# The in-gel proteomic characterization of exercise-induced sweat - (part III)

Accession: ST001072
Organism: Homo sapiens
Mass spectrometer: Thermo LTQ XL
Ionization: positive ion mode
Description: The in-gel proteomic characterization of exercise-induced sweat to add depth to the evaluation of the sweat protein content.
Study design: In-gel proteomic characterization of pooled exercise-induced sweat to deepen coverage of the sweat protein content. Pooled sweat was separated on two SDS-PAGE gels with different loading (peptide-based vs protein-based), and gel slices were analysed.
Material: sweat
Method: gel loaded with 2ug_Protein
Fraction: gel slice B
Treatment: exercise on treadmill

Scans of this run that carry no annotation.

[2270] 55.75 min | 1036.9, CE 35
```text
1012.5 999
1020.6 513
1022.4 492
1014.5 363
1023.4 307
1019.6 300
1018.5 275
1000.1 268
1008.9 236
1004.7 222
1025.3 216
837.8 210
1015.3 198
1007.7 193
1013.5 171
1005.3 165
```

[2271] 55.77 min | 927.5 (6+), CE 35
```text
1201.5 999
1196.7 654
1144.4 625
968.4 552
1008.9 528
903.9 528
780.2 507
1129.8 457
1179.6 450
854.1 448
900.5 424
972.9 410
957.8 405
758.6 396
1158.2 322
858.7 318
1138.4 309
714.8 305
896.8 251
910.7 231
904.7 225
1296.6 224
```

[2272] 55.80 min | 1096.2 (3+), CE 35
```text
1358.2 999
1266.9 865
1448.5 798
1527.7 754
1078.4 680
1210.5 626
1211.2 609
1202.1 607
753.4 576
1163.1 544
1484.6 490
1449.3 441
1012.9 437
553.5 434
1521.1 432
1376.5 427
1161.1 417
1225.1 417
535.1 400
1456.4 400
1054.6 399
1079.5 382
```

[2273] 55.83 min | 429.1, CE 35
```text
341.1 999
411.1 109
358.7 94
410.3 66
357.8 38
319.1 38
385.0 25
393.3 20
388.1 19
369.3 18
335.0 13
334.0 12
368.4 12
318.5 10
409.1 10
```

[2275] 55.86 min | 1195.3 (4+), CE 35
```text
1478.3 999
1015.1 664
1376.0 545
1088.7 515
1302.0 470
1015.8 384
1133.4 351
1162.1 344
1266.6 338
1376.7 280
1229.0 238
1829.7 222
1302.8 219
1177.7 204
1322.0 201
1364.6 200
1683.7 188
1340.6 183
1682.5 177
1146.2 170
1134.5 159
1005.9 156
```

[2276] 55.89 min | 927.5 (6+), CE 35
```text
1201.4 999
1179.5 724
968.4 630
1144.6 569
1008.7 547
1129.5 427
780.1 419
758.5 404
1157.9 400
854.2 397
911.4 392
903.3 382
996.8 381
900.3 374
963.8 374
1182.2 373
858.7 367
957.6 358
882.4 334
972.8 326
1196.9 299
990.7 260
```

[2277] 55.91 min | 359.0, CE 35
```text
341.1 999
270.0 272
269.1 148
340.4 144
327.1 116
268.2 88
270.9 80
358.6 69
323.1 65
287.0 63
317.9 52
287.9 47
343.1 43
301.2 41
339.2 40
303.1 39
302.1 39
312.9 37
314.6 34
245.4 33
331.2 33
317.1 29
```

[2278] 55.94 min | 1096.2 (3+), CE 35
```text
1063.5 999
1070.4 963
1077.3 896
1171.2 732
1074.8 680
1078.3 657
1072.1 637
1318.6 520
1061.0 502
1007.5 463
913.2 437
1227.8 417
1560.4 382
1223.5 375
1230.7 363
1241.5 344
1050.7 342
1056.5 334
902.1 308
1195.9 304
1417.8 294
1390.8 282
```

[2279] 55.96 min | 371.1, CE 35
```text
355.0 999
353.2 425
352.4 105
335.3 88
283.2 59
282.2 57
129.1 50
277.1 43
330.0 42
146.9 37
325.1 31
327.2 29
343.1 28
351.3 27
311.2 27
259.2 25
241.1 25
111.0 23
328.3 23
370.8 21
258.4 19
324.3 19
```

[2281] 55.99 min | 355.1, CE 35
```text
267.0 999
284.8 133
337.1 50
336.1 36
339.3 26
338.7 22
269.0 19
313.8 14
319.1 11
```

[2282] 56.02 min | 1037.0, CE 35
```text
1012.9 999
1014.7 758
1021.4 339
1004.9 269
1020.2 232
1023.4 200
1018.7 187
1007.8 109
1005.9 102
1000.6 102
1002.6 96
1019.5 77
```

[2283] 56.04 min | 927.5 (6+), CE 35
```text
1201.5 999
1129.6 493
882.0 451
1157.8 439
1138.4 359
858.7 331
780.1 300
1008.8 269
972.9 259
758.4 255
1196.7 252
903.6 245
1179.5 228
968.4 228
1144.5 227
900.3 216
1182.3 211
909.3 194
957.8 172
878.5 160
1034.0 159
907.2 155
```

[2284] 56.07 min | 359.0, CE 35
```text
341.1 999
340.4 289
269.1 189
270.0 135
268.0 101
271.1 90
327.1 81
287.0 78
315.1 78
338.9 77
342.1 70
287.9 64
265.1 61
358.9 59
318.0 44
313.1 40
322.7 38
329.2 35
300.3 33
330.2 33
343.0 29
314.3 29
```

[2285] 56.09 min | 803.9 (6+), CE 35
```text
782.1 999
779.3 855
938.4 810
918.7 579
777.4 521
785.6 429
934.5 341
774.6 299
901.1 278
912.2 242
776.1 239
875.6 213
914.8 183
896.1 165
878.0 140
1072.9 138
888.8 137
763.3 131
751.1 119
762.6 106
767.6 100
667.1 98
```

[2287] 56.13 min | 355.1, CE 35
```text
267.0 999
284.9 152
337.1 43
339.1 32
336.4 20
338.5 16
269.0 13
314.0 11
```

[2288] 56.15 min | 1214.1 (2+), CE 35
```text
1191.5 999
854.5 711
1573.7 519
1555.9 516
1274.5 469
1260.2 447
1821.7 444
1192.8 427
1515.2 423
1403.1 420
1195.6 415
1294.6 395
1291.8 376
1486.6 367
1139.7 348
1379.7 326
1296.4 323
1350.1 309
1166.7 291
1229.3 290
1184.8 287
1442.5 277
```

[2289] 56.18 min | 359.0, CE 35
```text
341.2 999
340.4 475
270.1 324
269.1 236
326.9 148
358.8 95
271.1 85
339.0 76
342.3 73
268.0 71
315.2 69
299.9 62
313.3 61
318.1 58
331.0 56
317.3 55
343.1 54
322.8 53
298.8 43
330.3 42
287.1 40
267.1 39
```

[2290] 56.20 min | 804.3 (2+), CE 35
```text
782.2 999
779.2 980
938.5 684
918.6 397
777.5 382
901.4 253
785.7 241
776.4 220
765.6 190
895.9 120
744.8 108
762.4 107
906.4 104
868.4 93
750.7 91
911.8 87
878.3 87
914.9 86
775.2 84
767.8 83
790.3 78
875.4 74
```

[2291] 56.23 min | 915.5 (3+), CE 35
```text
896.8 999
897.7 875
960.3 855
1038.8 634
1015.4 552
899.8 466
893.1 442
1078.3 436
878.1 387
983.6 382
955.3 352
779.0 316
699.6 308
801.6 305
963.0 304
810.5 300
1044.0 294
787.3 283
1030.6 255
982.9 251
786.3 249
1053.9 240
```

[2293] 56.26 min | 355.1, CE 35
```text
267.1 999
284.9 161
337.1 49
339.1 33
336.3 20
338.4 16
269.1 13
```

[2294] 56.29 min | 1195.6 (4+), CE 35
```text
1375.4 999
1478.1 989
1291.8 813
1153.2 802
1315.8 767
1369.8 739
980.4 706
1088.7 706
1177.7 701
1304.2 693
1277.9 664
1231.5 602
1182.0 594
1658.1 585
1167.8 553
1352.1 544
1240.6 540
1053.5 490
1169.1 460
1536.7 450
1151.6 412
1015.1 411
```

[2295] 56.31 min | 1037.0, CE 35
```text
1018.7 999
1012.4 762
1023.3 705
961.1 483
960.0 447
820.2 425
1022.5 375
883.2 361
511.5 320
1020.9 315
933.7 312
1019.8 303
1021.7 300
845.2 297
992.9 280
815.8 256
```

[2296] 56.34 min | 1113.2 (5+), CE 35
```text
1225.3 999
1053.1 557
1171.4 516
1201.9 498
1282.0 494
958.9 494
1196.3 451
1343.6 400
1251.2 337
1344.5 286
1189.7 282
1223.9 281
1054.3 275
1093.3 261
1143.3 259
1333.0 241
953.4 240
1297.0 229
1065.5 229
1278.1 204
1437.6 204
952.6 204
```

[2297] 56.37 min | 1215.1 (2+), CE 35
```text
1381.9 999
1167.2 810
1196.6 622
1443.9 607
1152.6 540
1188.0 505
1347.7 491
1573.5 476
1156.4 471
1052.0 438
1289.4 392
1590.7 390
1324.4 386
1437.4 380
1503.8 380
1123.3 365
1284.0 361
1486.7 361
1201.5 354
1539.6 349
772.4 342
1182.6 331
```

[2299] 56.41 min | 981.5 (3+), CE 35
```text
1327.3 999
1025.1 820
1261.7 655
877.5 585
876.5 483
1214.6 402
516.5 389
1213.9 388
934.1 364
603.5 352
1205.2 307
1170.5 285
403.4 284
1076.7 270
1125.2 199
821.0 182
954.6 170
1054.0 148
1318.2 141
963.6 141
1074.5 140
1640.8 139
```

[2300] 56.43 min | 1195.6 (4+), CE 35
```text
1478.2 999
1015.4 664
1376.2 583
1177.6 557
1136.0 515
1375.5 500
1178.5 437
1088.9 400
1302.2 392
1133.6 365
1228.7 360
1162.1 345
1254.4 326
1255.1 270
1342.6 268
1465.8 252
1450.3 219
1128.1 219
991.6 204
1162.9 202
1453.1 195
1425.2 190
```

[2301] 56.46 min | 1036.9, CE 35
```text
1023.0 999
1012.5 951
1022.4 527
1019.0 470
898.5 327
1008.8 306
1018.0 303
1019.8 302
955.9 282
1004.8 276
895.1 268
994.1 225
861.7 207
1013.6 206
808.9 195
959.8 191
985.5 188
```

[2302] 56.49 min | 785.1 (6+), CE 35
```text
765.7 999
767.2 447
740.9 361
875.0 298
746.5 256
748.0 250
671.0 222
752.7 165
758.2 165
770.7 157
751.3 156
876.1 152
897.4 149
774.3 142
762.8 133
878.9 131
915.3 126
749.3 126
685.3 125
871.1 122
738.4 122
1017.2 120
```

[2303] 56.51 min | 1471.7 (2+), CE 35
```text
1076.7 999
1575.6 813
1432.8 739
1574.5 725
1375.8 697
1722.7 681
1416.4 679
1990.2 675
1662.9 499
1189.6 430
1617.3 363
876.6 351
1637.3 341
1386.7 333
1725.3 324
1670.6 293
1719.8 290
1022.6 282
716.8 279
1454.2 278
941.4 275
1577.6 260
```

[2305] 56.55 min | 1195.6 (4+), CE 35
```text
1478.3 999
1376.0 909
1015.1 635
1682.8 589
1302.7 535
1175.0 528
1088.5 516
1367.0 464
1279.0 451
1161.9 440
1162.8 427
1180.9 370
1545.0 370
1210.8 368
1617.6 366
1829.4 354
1177.7 342
1112.3 332
1006.0 296
1472.4 289
1117.6 270
1174.0 268
```
